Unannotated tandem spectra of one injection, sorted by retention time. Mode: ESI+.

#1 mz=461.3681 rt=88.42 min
Strong [> 30 %]: 99.1051, 141.0862, 155.0841, 289.2126, 303.2889, 307.2006, 321.2732
Medium [5–30 %]: 113.1365, 149.0067, 443.4615, 444.2986
Weak [≤ 5 %]: 169.1453, 401.3146, 417.2551

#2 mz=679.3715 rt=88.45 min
Strong [> 30 %]: 623.3093, 661.5350, 662.6115
Medium [5–30 %]: 184.1443, 419.1717, 423.3420, 503.5251, 525.5335, 548.6118, 567.2404, 595.6814, 605.3552, 609.1946, 622.4537

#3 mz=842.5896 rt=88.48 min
Strong [> 30 %]: 393.1098, 624.4169, 765.5885, 772.5615, 784.7002, 823.9617, 825.0066, 825.7897
Medium [5–30 %]: 545.4076, 587.8195, 599.6643, 600.5356, 795.9781, 806.7681

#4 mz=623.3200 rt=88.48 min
Strong [> 30 %]: 117.0112, 433.1594, 434.1613, 435.1639, 623.3238
Medium [5–30 %]: 147.1183, 148.1217, 223.0547, 244.9999, 271.2088, 272.2117, 273.2144, 314.9273, 378.0991

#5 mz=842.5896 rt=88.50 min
Strong [> 30 %]: 305.9214, 393.1828, 574.6964, 585.6323, 587.6793, 588.5416, 656.4979, 702.3201, 738.1892, 742.1118, 753.9392, 757.7662, 824.7942, 825.6306

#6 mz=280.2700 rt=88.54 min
Strong [> 30 %]: 245.2292, 263.2398, 280.2667
Medium [5–30 %]: 95.0866, 109.1024, 123.1181, 165.1656
Weak [≤ 5 %]: 114.0927, 128.1083, 142.1241, 149.1341, 151.1499, 156.1400, 179.1814

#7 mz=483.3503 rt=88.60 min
Strong [> 30 %]: 329.1664, 465.3648, 466.3828
Medium [5–30 %]: 171.0433, 226.9599, 235.1746, 309.1170, 338.3305, 343.0665, 353.0994, 423.2617, 425.1072, 441.9056, 451.1664

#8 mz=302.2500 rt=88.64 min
Strong [> 30 %]: 241.2811, 284.2152, 285.0706
Medium [5–30 %]: 160.9359, 189.2072, 196.1705, 225.1512, 227.2766, 239.2564, 242.1496, 247.9073, 255.1725, 266.0785, 270.3115

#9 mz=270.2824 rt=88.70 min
Strong [> 30 %]: 158.1381
Medium [5–30 %]: 144.1494, 210.1194, 224.2046, 228.1344, 234.2361, 238.2780, 252.2203, 253.1888
Weak [≤ 5 %]: 114.0914, 170.1732, 172.1833, 226.2831, 227.0214

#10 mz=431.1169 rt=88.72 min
Strong [> 30 %]: 237.0226, 318.9437, 320.8772, 375.2762, 413.0930
Medium [5–30 %]: 208.9423, 211.0864, 321.6740, 341.1099, 343.0877, 357.1158, 371.1371, 373.3878, 414.2878

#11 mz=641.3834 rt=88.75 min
Strong [> 30 %]: 195.0322, 367.2307, 581.4614, 623.5609, 624.4481
Medium [5–30 %]: 283.3158, 425.3377, 435.2822, 447.2945, 487.4585, 495.4394, 553.4298, 569.0799, 625.2236

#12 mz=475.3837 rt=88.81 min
Strong [> 30 %]: 289.0626, 457.4373, 458.4284
Medium [5–30 %]: 113.0536, 141.1481, 149.0536, 155.0569, 239.0929, 303.1950, 307.1964, 317.1671, 321.1848, 335.2791, 419.2171

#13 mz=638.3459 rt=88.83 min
Strong [> 30 %]: 582.2521
Medium [5–30 %]: 393.0906, 394.0936, 525.1849, 526.1887, 581.2487
Weak [≤ 5 %]: 147.1180, 239.0482, 283.2641, 337.0255, 338.0328, 391.9358, 469.1292, 470.1229

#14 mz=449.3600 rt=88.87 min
Strong [> 30 %]: 85.1106, 141.0994, 290.2228, 291.1718, 308.2720, 309.1848, 431.3612
Medium [5–30 %]: 149.9849, 307.2867, 377.3749, 389.2714, 393.3605, 413.3736, 432.4924

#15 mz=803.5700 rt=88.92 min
Strong [> 30 %]: 219.0987, 220.1643, 786.5189
Medium [5–30 %]: 182.1241, 221.1684, 441.3177, 618.2831, 709.3447, 710.2784, 730.5348, 742.7500, 767.9729, 784.6453, 785.5602

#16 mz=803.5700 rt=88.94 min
Strong [> 30 %]: 219.1423, 220.1781, 785.8014, 786.6455
Medium [5–30 %]: 709.0824, 710.2263, 715.3204, 729.6786, 730.5647, 743.4886, 745.9878, 773.6145, 784.0917, 784.7954

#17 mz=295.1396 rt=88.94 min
Strong [> 30 %]: 116.9692, 178.9749, 180.9181
Medium [5–30 %]: 109.1025, 149.1342, 179.1137, 235.0393, 277.2124

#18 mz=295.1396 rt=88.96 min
Strong [> 30 %]: 277.2433
Medium [5–30 %]: 168.1937, 179.1619, 181.0582, 221.1867, 233.0929, 235.0657, 235.9352, 237.0831, 239.1229, 249.1799, 259.2049, 263.2266, 278.1280

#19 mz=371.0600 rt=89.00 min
Strong [> 30 %]: 195.0382
Medium [5–30 %]: 116.9692, 268.9526, 311.0000, 329.0107, 371.0584
Weak [≤ 5 %]: 118.9849, 159.0166, 161.0323, 192.8998, 237.0856, 252.9576, 295.0052, 353.0476

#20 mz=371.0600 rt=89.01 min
Strong [> 30 %]: 328.9507
Medium [5–30 %]: 194.9860, 259.1261, 294.9565, 310.9765, 352.9722, 355.0406
Weak [≤ 5 %]: 129.0046, 147.0238, 161.0096, 203.0194, 237.0240, 241.2032, 268.8026

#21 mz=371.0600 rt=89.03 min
Strong [> 30 %]: 328.9787
Medium [5–30 %]: 194.9778, 259.1271, 294.9973, 310.9975, 353.0674, 355.0468
Weak [≤ 5 %]: 129.0335, 147.0372, 203.0865, 237.0601, 241.2478, 268.8986, 286.9092

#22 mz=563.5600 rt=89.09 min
Strong [> 30 %]: 282.3511, 293.2112, 545.4804
Medium [5–30 %]: 237.1843, 251.2829, 255.1917, 299.3427, 313.2515, 327.3160, 503.5254, 507.4973, 513.9998, 546.3486, 547.0018

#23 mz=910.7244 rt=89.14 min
Strong [> 30 %]: 652.3300, 838.7280, 868.4973, 875.7900, 892.9471
Medium [5–30 %]: 291.0349, 360.1849, 628.7085, 722.4283, 751.5437, 784.9706, 823.4165, 863.3673, 893.6638

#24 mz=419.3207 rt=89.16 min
Strong [> 30 %]: 127.0561, 275.1663, 401.3509
Medium [5–30 %]: 133.0532, 148.9984, 166.9788, 261.0892, 279.1203, 289.0284, 293.2022, 337.2412, 359.2655, 361.0796, 402.3608

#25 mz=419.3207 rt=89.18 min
Strong [> 30 %]: 127.0923, 149.0661, 275.1885, 289.3110, 293.2042, 359.3329, 401.1857
Medium [5–30 %]: 113.1438, 261.1554, 279.2211, 328.1684, 362.9298, 383.2471, 402.1802

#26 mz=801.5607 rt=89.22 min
Strong [> 30 %]: 184.0755, 219.1762
Medium [5–30 %]: 136.0566, 139.8272, 141.8215, 150.0286, 152.1762, 261.2548, 282.2743, 296.3593, 395.3883, 431.0705, 714.4393, 779.5804

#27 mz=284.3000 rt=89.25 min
Strong [> 30 %]: 249.2397, 266.2270, 267.2572
Medium [5–30 %]: 158.1178, 247.2393, 248.2453, 256.2799
Weak [≤ 5 %]: 102.1141, 136.1411, 137.1730, 142.1252, 178.2223, 185.1472, 268.0321

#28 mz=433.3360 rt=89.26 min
Strong [> 30 %]: 98.9854, 149.0249
Medium [5–30 %]: 147.1180, 208.9531, 210.9522, 239.0031, 244.9997, 321.0324, 377.0962, 433.3416
Weak [≤ 5 %]: 97.1017, 371.9846, 391.0282, 410.1185

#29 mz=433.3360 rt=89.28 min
Strong [> 30 %]: 85.0536, 127.0866, 141.0837, 275.0483, 289.1392
Medium [5–30 %]: 99.1023, 148.9819, 293.1728, 307.1992, 320.9238, 322.9575, 377.1962, 415.2685, 416.2867

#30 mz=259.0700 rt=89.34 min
Strong [> 30 %]: 199.2471, 217.1187, 241.1835
Medium [5–30 %]: 131.0623, 133.1431, 156.9106, 175.1482, 193.1340, 201.1203, 203.2399, 214.1248, 215.1417, 227.1454, 239.1147

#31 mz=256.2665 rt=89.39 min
Strong [> 30 %]: 196.2202, 238.1167, 239.2214
Medium [5–30 %]: 88.0898, 125.0856, 153.1958, 173.0929, 179.9955, 181.1599, 192.2484, 200.1084, 212.1103, 214.1885, 224.2812

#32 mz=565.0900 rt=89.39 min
Strong [> 30 %]: 215.1455, 223.0540, 271.2084, 279.1165, 335.1805, 453.1273, 509.1892
Medium [5–30 %]: 95.0868, 109.1020, 195.0343, 282.2823, 299.3084, 310.3121, 327.3399

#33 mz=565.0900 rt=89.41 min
Strong [> 30 %]: 371.1388, 509.1961
Medium [5–30 %]: 215.1617, 271.1500, 279.0575, 309.3311, 335.1726, 453.1360, 547.5892, 548.4559
Weak [≤ 5 %]: 241.2257, 299.3703, 505.6803, 510.1695

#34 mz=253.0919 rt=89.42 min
Strong [> 30 %]: 108.9277, 116.9691, 132.9642, 150.9574, 168.9856, 211.0329, 235.1100
Medium [5–30 %]: 95.0866, 98.9855, 109.1024, 126.9382, 150.9746, 193.0043, 235.1469

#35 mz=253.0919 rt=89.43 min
Strong [> 30 %]: 192.9059, 210.9182, 235.1611
Medium [5–30 %]: 195.0663, 197.2188, 207.1183, 217.1371, 221.1328, 236.2474
Weak [≤ 5 %]: 150.9897, 169.0596, 175.1095, 182.0402, 225.2398

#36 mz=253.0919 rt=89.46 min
Strong [> 30 %]: 193.0213, 210.9959, 235.1312
Medium [5–30 %]: 127.1408, 151.0376, 155.1187, 169.0585, 176.9525, 193.7968, 195.0751, 197.0834, 217.2532, 221.2206, 236.0208

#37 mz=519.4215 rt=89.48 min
Strong [> 30 %]: 483.4506, 501.4686, 502.4403
Medium [5–30 %]: 225.0859, 241.1443, 289.2070, 389.8925, 416.3263, 419.4650, 431.3215, 459.3450, 461.3200, 473.4340, 503.3069

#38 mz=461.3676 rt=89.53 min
Strong [> 30 %]: 85.0779, 99.0888, 141.1514, 155.1045, 289.1135, 303.2501, 307.2719
Medium [5–30 %]: 83.0826, 149.0385, 302.3473, 321.1970, 443.4299
Weak [≤ 5 %]: 97.1190, 287.7668

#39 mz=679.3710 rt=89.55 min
Strong [> 30 %]: 661.4435, 662.4855
Medium [5–30 %]: 313.3163, 343.3587, 351.1717, 432.1810, 505.4568, 549.4818, 561.3808, 587.3915, 591.3716, 621.4608, 637.8163, 647.4734

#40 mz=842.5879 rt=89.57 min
Strong [> 30 %]: 393.1386, 600.5519, 648.9955, 782.7800, 806.6646, 807.5573, 824.9760
Medium [5–30 %]: 552.0363, 586.6467, 609.4866, 712.2969, 753.8616, 769.7671, 823.7496

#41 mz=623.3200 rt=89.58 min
Strong [> 30 %]: 117.0112, 433.1579, 434.1613, 435.1643, 623.3228
Medium [5–30 %]: 147.1183, 148.1214, 216.1488, 223.0533, 244.9997, 272.2139, 314.9279, 377.0948, 378.0978

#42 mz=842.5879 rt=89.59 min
Strong [> 30 %]: 184.0215, 491.3554, 503.4179, 542.5269, 565.4558, 573.4663, 615.4988, 644.6888, 646.5582, 707.6844, 742.6740, 807.4218, 823.7981, 824.8013

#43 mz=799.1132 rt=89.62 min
Strong [> 30 %]: 325.1851, 429.1472, 511.3896, 517.4357, 524.5181, 538.5823, 545.5863, 547.4752, 667.4744, 740.8331, 755.6880, 780.8016, 781.8636, 782.5483

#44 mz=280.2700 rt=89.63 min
Strong [> 30 %]: 245.2293, 263.2400, 280.2668
Medium [5–30 %]: 95.0867, 109.1025, 165.1657
Weak [≤ 5 %]: 114.0926, 123.1183, 128.1085, 142.1243, 149.1341, 151.1499, 156.1402, 179.1815

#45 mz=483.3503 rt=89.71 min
Strong [> 30 %]: 329.2190, 343.1750, 465.3791, 466.3893
Medium [5–30 %]: 212.9974, 227.0895, 239.2265, 340.2037, 395.3116, 423.2466, 439.5122, 441.2589, 447.4896, 474.9564

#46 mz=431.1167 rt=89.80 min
Strong [> 30 %]: 98.9853, 316.9293
Medium [5–30 %]: 149.0231, 195.0385, 208.9551, 210.9509, 311.2975, 375.1731, 376.2724, 413.0789
Weak [≤ 5 %]: 191.1111, 233.8266, 291.0175, 418.6551

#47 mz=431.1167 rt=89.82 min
Strong [> 30 %]: 237.0429, 318.8951, 320.9609, 375.1981, 413.1761
Medium [5–30 %]: 174.1521, 208.9873, 211.0324, 297.3288, 341.1032, 343.0645, 371.0133, 395.3420, 414.2231

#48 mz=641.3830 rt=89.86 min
Strong [> 30 %]: 195.0161, 581.5935, 585.2743, 623.5806, 624.6614
Medium [5–30 %]: 219.1392, 283.3028, 453.3723, 529.7593, 583.4690, 599.3724, 605.6693, 618.5065, 622.7224

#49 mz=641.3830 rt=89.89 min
Strong [> 30 %]: 195.0879, 585.5022, 613.5953, 623.5771, 624.7076
Medium [5–30 %]: 239.0430, 349.2086, 357.3127, 367.2092, 411.4487, 453.3573, 567.4742, 591.7366, 622.7023

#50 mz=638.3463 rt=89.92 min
Strong [> 30 %]: 582.2516
Medium [5–30 %]: 393.0909, 394.0939, 525.1849, 526.1890, 581.2477
Weak [≤ 5 %]: 147.1193, 311.2950, 337.0269, 338.0276, 469.1211

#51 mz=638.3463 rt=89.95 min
Strong [> 30 %]: 582.2571
Medium [5–30 %]: 581.3173, 583.3295, 621.2836
Weak [≤ 5 %]: 526.2802

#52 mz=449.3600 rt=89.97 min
Strong [> 30 %]: 85.0843, 141.1190, 142.1725, 289.1127, 290.1576, 291.1677, 309.2603, 431.4422
Medium [5–30 %]: 99.0904, 143.1554, 307.2321, 308.2143, 389.3456, 432.4898

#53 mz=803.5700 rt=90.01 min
Strong [> 30 %]: 219.0813, 220.1860, 221.1445, 786.4851
Medium [5–30 %]: 203.0523, 204.1088, 357.2197, 428.3439, 476.8039, 710.1010, 730.4358, 750.6797, 767.1443, 785.2667

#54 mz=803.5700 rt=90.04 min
Strong [> 30 %]: 219.1423, 220.2528, 785.6763, 786.5081
Medium [5–30 %]: 184.0680, 203.1174, 221.2142, 559.6049, 629.1838, 677.3145, 709.3495, 743.5127, 744.6152, 745.4437

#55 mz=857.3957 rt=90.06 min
Strong [> 30 %]: 237.1025, 797.8394, 839.6804
Medium [5–30 %]: 550.1740, 601.7879, 615.7208, 698.5923, 743.9717, 772.8376, 793.6407, 812.4464, 825.4528, 838.8212, 841.9470

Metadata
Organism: Mus musculus
Mass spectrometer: LTQ Orbitrap Velos
Preparation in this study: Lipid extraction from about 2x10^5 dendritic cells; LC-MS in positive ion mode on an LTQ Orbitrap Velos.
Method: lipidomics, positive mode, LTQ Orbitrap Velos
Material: dendritic cells
Time: 12 h
Treatment: West Nile virus wild type (WNV-NY)
Dataset: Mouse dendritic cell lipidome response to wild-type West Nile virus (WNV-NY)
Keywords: omics, proteomics, West Nile virus
MassIVE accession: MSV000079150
